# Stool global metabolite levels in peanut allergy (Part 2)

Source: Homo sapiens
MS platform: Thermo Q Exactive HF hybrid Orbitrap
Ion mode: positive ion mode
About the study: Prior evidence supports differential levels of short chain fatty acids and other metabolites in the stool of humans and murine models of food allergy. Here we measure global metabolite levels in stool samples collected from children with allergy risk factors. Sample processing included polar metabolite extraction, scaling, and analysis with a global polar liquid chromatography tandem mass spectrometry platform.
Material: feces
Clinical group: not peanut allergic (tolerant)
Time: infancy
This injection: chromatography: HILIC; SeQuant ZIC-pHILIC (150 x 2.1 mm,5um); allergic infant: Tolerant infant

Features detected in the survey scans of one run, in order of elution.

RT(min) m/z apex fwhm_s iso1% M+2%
8.83 247.1303 1.3e5 24 - -
8.85 225.1200 5.7e5 17 - -
8.85 224.1124 3.5e5 10 - -
8.85 144.9827 2.9e5 20 - -
8.85 242.1222 2.2e5 23 - -
8.85 274.1408 2.2e5 18 - -
8.85 221.1141 2.0e5 25 - -
8.85 133.0977 1.9e5 29 - -
8.85 212.1117 1.8e5 16 - -
8.85 201.0879 1.4e5 21 - -
8.87 217.1188 7.5e5 15 6 -
8.87 235.1803 7.3e5 32 - -
8.87 325.1491 5.1e5 14 9 -
8.87 187.0718 2.6e5 12 - -
8.87 203.1034 2.5e5 12 - -
8.87 130.0506 2.1e5 18 - -
8.87 238.0931 2.0e5 14 - -
8.87 216.0872 1.8e5 24 - -
8.87 276.1567 1.6e5 16 - -
8.87 163.1334 1.6e5 15 - -
8.87 275.0682 1.6e5 15 - -
8.87 275.0714 1.5e5 12 - -
8.87 230.1014 1.5e5 30 - -
8.89 217.0688 6.4e5 10 - -
8.89 288.2041 4.8e5 29 - -
8.89 254.1012 4.5e5 12 - -
8.89 325.1519 4.4e5 12 11 -
8.89 294.1168 3.0e5 15 - -
8.89 173.0924 2.9e5 12 - -
8.89 177.0764 2.6e5 9 - -
8.89 159.0657 2.4e5 11 - -
8.89 212.1138 1.8e5 13 - -
8.89 238.0910 1.7e5 17 - -
8.89 229.1195 1.6e5 8 - -
8.89 223.1200 1.4e5 15 - -
8.89 186.0768 1.3e5 8 - -
8.89 169.0613 1.3e5 11 - -
8.89 207.0874 1.2e5 9 - -
8.91 254.1032 6.0e5 12 13 -
8.91 206.0451 5.8e5 11 - -
8.91 192.0871 4.0e5 12 - -
8.91 152.0573 2.2e5 14 - -
8.91 214.0916 2.2e5 44 - -
8.91 296.0974 1.9e5 35 - -
8.91 164.0673 1.9e5 43 - -
8.91 230.1035 1.7e5 17 - -
8.91 167.0919 1.6e5 12 - -
8.91 276.1539 1.4e5 19 - -
8.91 123.0684 1.3e5 8 - -
8.93 86.0607 6.6e5 11 - -
8.93 214.0819 1.5e5 19 - -
8.96 226.0893 1.4e5 22 - -
8.96 130.0507 1.3e5 7 - -
8.98 206.0457 3.9e5 9 - -
8.98 328.1484 1.6e5 14 - -
8.98 223.1183 1.3e5 21 - -
9.00 191.1034 1.2e5 7 - -
9.00 277.1408 1.2e5 27 - -
9.03 242.1033 5.5e5 21 - -
9.03 302.1359 5.2e5 40 14 -
9.03 253.0944 2.9e5 13 - -
9.03 221.0931 2.4e5 9 - -
9.03 125.0240 2.0e5 19 - -
9.03 198.1963 1.9e5 38 - -
9.03 203.0563 1.7e5 17 - -
9.03 239.1014 1.6e5 21 - -
9.03 86.0971 1.5e5 29 - -
9.03 163.1333 1.3e5 21 - -
9.03 411.1849 1.2e5 8 - -
9.05 278.1221 6.9e5 11 13 -
9.05 254.1124 5.4e5 11 - -
9.05 242.1012 5.4e5 21 - -
9.05 302.1332 4.9e5 54 16 -
9.05 261.1456 4.7e5 33 16 -
9.05 118.1095 4.6e5 8 - -
9.05 144.9827 3.8e5 32 - -
9.05 175.1082 3.1e5 13 - -
9.05 146.1127 2.8e5 5 - -
9.05 125.0235 2.7e5 13 - -
9.05 227.1130 2.3e5 9 - -
9.05 139.0183 2.2e5 15 - -
9.05 196.0608 2.2e5 12 - -
9.05 296.1334 2.0e5 18 - -
9.05 123.0407 1.9e5 15 - -
9.05 296.1004 1.6e5 25 - -
9.05 214.0832 1.6e5 17 - -
9.05 222.1346 1.5e5 14 - -
9.05 146.9807 1.5e5 49 - -
9.05 262.1018 1.4e5 17 - -
9.05 273.1429 1.3e5 24 - -
9.07 118.0631 5.7e5 9 - -
9.07 254.1144 5.1e5 12 - -
9.07 95.0246 3.0e5 12 - -
9.07 170.0638 2.3e5 7 - -
9.07 239.1037 1.9e5 15 - -
9.07 227.1148 1.7e5 18 - -
9.07 296.1365 1.7e5 18 - -
9.07 262.1045 1.7e5 17 - -
9.07 208.6353 1.3e5 15 - -
9.07 354.2829 1.2e5 29 - -
9.09 288.2015 4.2e5 23 18 -
9.09 130.1132 2.7e5 18 - -
9.09 95.0248 2.7e5 8 - -
9.09 344.1322 2.2e5 15 32 -
9.09 243.1081 1.9e5 13 - -
9.09 144.1024 1.5e5 9 - -
9.09 468.2002 1.3e5 7 - -
9.11 77.0920 7.3e5 15 - -
9.11 261.1433 5.5e5 28 13 -
9.11 196.0611 2.5e5 11 - -
9.11 246.1073 2.4e5 20 - -
9.11 162.1131 2.1e5 6 - -
9.11 119.0840 1.6e5 13 - -
9.11 82.0658 1.4e5 21 - -
9.11 157.0610 1.1e5 12 - -
9.13 171.1133 5.0e5 12 - -
9.13 278.1248 4.8e5 19 21 -
9.13 123.0971 3.4e5 16 - -
9.13 246.1095 2.4e5 23 - -
9.13 344.1360 1.9e5 23 - -
9.13 101.0797 1.5e5 31 - -
9.13 316.1373 1.5e5 19 - -
9.13 130.0603 1.5e5 18 - -
9.13 305.1407 1.4e5 18 - -
9.13 202.1080 1.4e5 18 - -
9.13 125.0054 1.3e5 5 - -
9.13 468.1962 1.2e5 14 - -
9.13 195.0773 1.2e5 14 - -
9.16 118.0639 5.7e5 9 - -
9.16 146.0500 4.8e5 11 - -
9.16 159.1134 1.7e5 19 - -
9.16 318.1675 1.5e5 14 - -
9.19 132.1024 3.7e5 16 - -
9.19 274.0933 3.0e5 18 - -
9.19 123.0974 1.7e5 18 - -
9.19 270.1068 1.5e5 18 - -
9.19 240.0857 1.2e5 14 - -
9.21 146.0487 3.3e5 22 - -
9.21 261.1263 1.8e5 18 - -
9.21 264.1091 1.5e5 16 - -
9.21 356.7069 1.2e5 16 - -
9.23 190.1079 6.3e5 23 - -
9.23 303.0658 4.9e5 14 - -
9.23 204.1237 3.7e5 14 - -
9.23 213.1239 2.8e5 58 - -
9.23 255.0987 2.2e5 35 - -
9.23 229.0921 1.7e5 14 - -
9.23 125.0600 1.4e5 13 - -
9.23 155.0430 1.3e5 6 - -
9.23 318.1642 1.2e5 33 - -
9.23 145.1342 1.2e5 27 - -
9.23 147.0481 1.2e5 10 - -
9.23 186.0766 1.2e5 20 - -
9.23 119.0836 1.2e5 19 - -
9.26 215.1034 7.4e5 8 - -
9.26 294.1195 5.0e5 16 - -
9.26 274.0906 4.1e5 17 - -
9.26 260.1956 3.5e5 27 - -
9.26 229.0944 1.9e5 16 - -
9.26 255.0961 1.7e5 39 - -
9.26 187.1084 1.7e5 15 - -
9.26 218.1572 1.6e5 16 - -
9.26 219.1048 1.4e5 11 - -
9.26 176.1284 1.4e5 10 - -
9.26 97.0655 1.2e5 10 - -
9.28 294.1169 5.9e5 13 14 -
9.28 203.1021 5.1e5 8 16 -
9.28 303.0630 3.9e5 14 15 -
9.28 212.0747 3.7e5 11 - -
9.28 260.1981 3.5e5 23 - -
9.28 164.0745 2.9e5 14 - -
9.28 139.0183 2.8e5 19 - -
9.28 90.0556 2.1e5 16 - -
9.28 244.1304 1.4e5 10 - -
9.28 282.1098 1.3e5 17 - -
9.30 204.1226 3.1e5 11 - -
9.30 234.0782 2.6e5 20 - -
9.30 173.0423 2.1e5 8 - -
9.30 133.0976 1.8e5 17 - -
9.30 246.0984 1.4e5 14 - -
9.32 203.1032 5.5e5 17 15 -
9.32 215.1038 4.5e5 9 - -
9.32 345.2227 2.4e5 24 - -
9.32 141.0662 2.0e5 13 - -
9.32 247.1276 1.9e5 16 - -
9.32 282.1069 1.7e5 16 - -
9.32 162.0764 1.4e5 20 - -
9.32 244.1279 1.3e5 19 - -
9.32 184.0970 1.2e5 13 - -
9.35 117.0680 1.6e5 12 - -
9.37 116.0932 5.9e5 10 - -
9.37 175.1081 3.8e5 20 - -
9.37 122.1087 3.7e5 10 - -
9.37 228.0334 3.7e5 13 - -
9.37 224.1110 3.5e5 15 - -
9.37 200.1032 3.4e5 9 - -
9.37 123.0408 2.2e5 36 - -
9.37 214.1181 1.5e5 17 - -
9.37 132.0660 1.3e5 11 - -
9.37 403.1508 1.3e5 20 - -
